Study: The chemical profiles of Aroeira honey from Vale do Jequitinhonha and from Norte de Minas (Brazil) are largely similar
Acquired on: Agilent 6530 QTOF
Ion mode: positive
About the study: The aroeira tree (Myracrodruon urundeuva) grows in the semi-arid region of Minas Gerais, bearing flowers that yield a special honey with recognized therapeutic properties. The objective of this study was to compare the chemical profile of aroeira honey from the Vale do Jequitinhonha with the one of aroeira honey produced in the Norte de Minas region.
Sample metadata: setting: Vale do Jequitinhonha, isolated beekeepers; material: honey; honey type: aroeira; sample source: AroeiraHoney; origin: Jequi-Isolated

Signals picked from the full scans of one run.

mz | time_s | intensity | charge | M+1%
305.113 | 445 | 1.9e3 | - | -
244.942 | 445 | 1.9e3 | - | -
135.055 | 446 | 3.0e3 | - | -
258.170 | 446 | 1.9e3 | - | -
360.106 | 446 | 1.0e3 | - | -
253.110 | 447 | 1.6e3 | - | -
158.060 | 447 | 3.7e3 | - | -
154.050 | 447 | 3.4e3 | - | -
227.123 | 447 | 1.1e3 | - | -
319.167 | 447 | 1.1e3 | - | -
329.172 | 447 | 1.1e3 | - | -
223.064 | 447 | 9.5e2 | - | -
282.134 | 448 | 1.8e3 | - | -
166.959 | 448 | 1.1e3 | - | -
216.102 | 448 | 3.4e3 | - | -
244.097 | 448 | 1.4e3 | - | -
301.197 | 448 | 1.1e3 | - | -
245.129 | 448 | 9.7e2 | - | -
279.159 | 449 | 1.8e3 | - | -
137.965 | 449 | 1.7e3 | - | -
222.114 | 449 | 1.7e3 | - | -
216.980 | 449 | 1.3e3 | - | -
151.076 | 449 | 1.2e3 | - | -
119.049 | 449 | 1.1e3 | - | -
179.070 | 449 | 2.5e3 | - | -
264.123 | 449 | 2.1e3 | - | -
315.157 | 449 | 1.9e3 | - | -
107.050 | 449 | 1.2e3 | - | -
234.147 | 449 | 1.1e3 | - | -
116.932 | 450 | 1.4e3 | - | -
153.138 | 450 | 3.1e3 | - | -
322.129 | 450 | 2.6e3 | 1 | 23
116.072 | 450 | 9.6e2 | - | -
414.271 | 451 | 1.6e3 | - | -
129.054 | 451 | 1.3e3 | - | -
111.045 | 451 | 1.2e3 | - | -
359.155 | 451 | 1.2e3 | - | -
151.029 | 451 | 1.2e3 | - | -
140.959 | 451 | 1.3e3 | - | -
289.119 | 451 | 1.3e3 | - | -
109.029 | 451 | 1.3e3 | - | -
189.078 | 451 | 1.2e3 | - | -
267.135 | 451 | 1.0e3 | - | -
105.034 | 451 | 1.0e3 | - | -
146.061 | 452 | 2.5e3 | - | -
127.073 | 452 | 1.4e3 | - | -
308.115 | 452 | 1.2e3 | - | -
353.303 | 452 | 1.1e3 | - | -
130.087 | 452 | 1.0e3 | - | -
317.109 | 452 | 1.0e3 | - | -
114.953 | 452 | 9.9e2 | - | -
313.128 | 453 | 2.6e3 | - | -
238.144 | 453 | 2.3e3 | - | -
310.095 | 453 | 2.1e3 | - | -
322.203 | 453 | 2.9e3 | 1 | 26
161.060 | 453 | 1.5e3 | - | -
122.054 | 453 | 1.3e3 | - | -
367.102 | 454 | 3.2e3 | - | -
137.062 | 454 | 2.4e3 | - | -
165.056 | 454 | 2.1e3 | - | -
236.130 | 454 | 1.8e3 | - | -
545.128 | 454 | 1.7e3 | - | -
138.962 | 454 | 1.4e3 | - | -
591.123 | 454 | 1.2e3 | - | -
445.796 | 454 | 1.1e3 | - | -
327.107 | 454 | 1.0e3 | - | -
309.098 | 454 | 4.2e3 | - | -
367.099 | 454 | 3.1e3 | - | -
501.158 | 454 | 2.6e3 | - | -
203.083 | 454 | 1.2e3 | - | -
243.941 | 454 | 9.7e2 | - | -
122.068 | 454 | 9.6e2 | - | -
502.191 | 455 | 2.3e3 | - | -
152.982 | 455 | 1.4e3 | - | -
581.094 | 455 | 1.1e3 | - | -
141.003 | 455 | 1.2e3 | - | -
122.967 | 455 | 1.1e3 | - | -
302.194 | 455 | 9.9e2 | - | -
109.065 | 456 | 2.0e3 | - | -
164.072 | 456 | 1.5e3 | - | -
134.893 | 456 | 1.4e3 | - | -
341.267 | 456 | 1.0e3 | - | -
204.063 | 456 | 1.3e3 | - | -
214.086 | 456 | 1.2e3 | - | -
185.113 | 456 | 1.0e3 | - | -
255.267 | 457 | 1.1e3 | - | -
202.087 | 457 | 1.9e3 | - | -
245.128 | 457 | 1.2e3 | - | -
279.159 | 457 | 1.2e3 | - | -
135.044 | 457 | 1.1e3 | - | -
123.099 | 458 | 1.2e3 | - | -
207.032 | 458 | 1.1e3 | - | -
298.097 | 459 | 2.2e3 | 1 | 32
298.164 | 459 | 2.0e3 | - | -
365.111 | 459 | 1.3e3 | - | -
469.132 | 459 | 9.5e2 | - | -
291.135 | 459 | 2.7e3 | - | -
280.155 | 459 | 1.9e3 | - | -
147.091 | 459 | 1.5e3 | - | -
329.174 | 460 | 1.4e3 | - | -
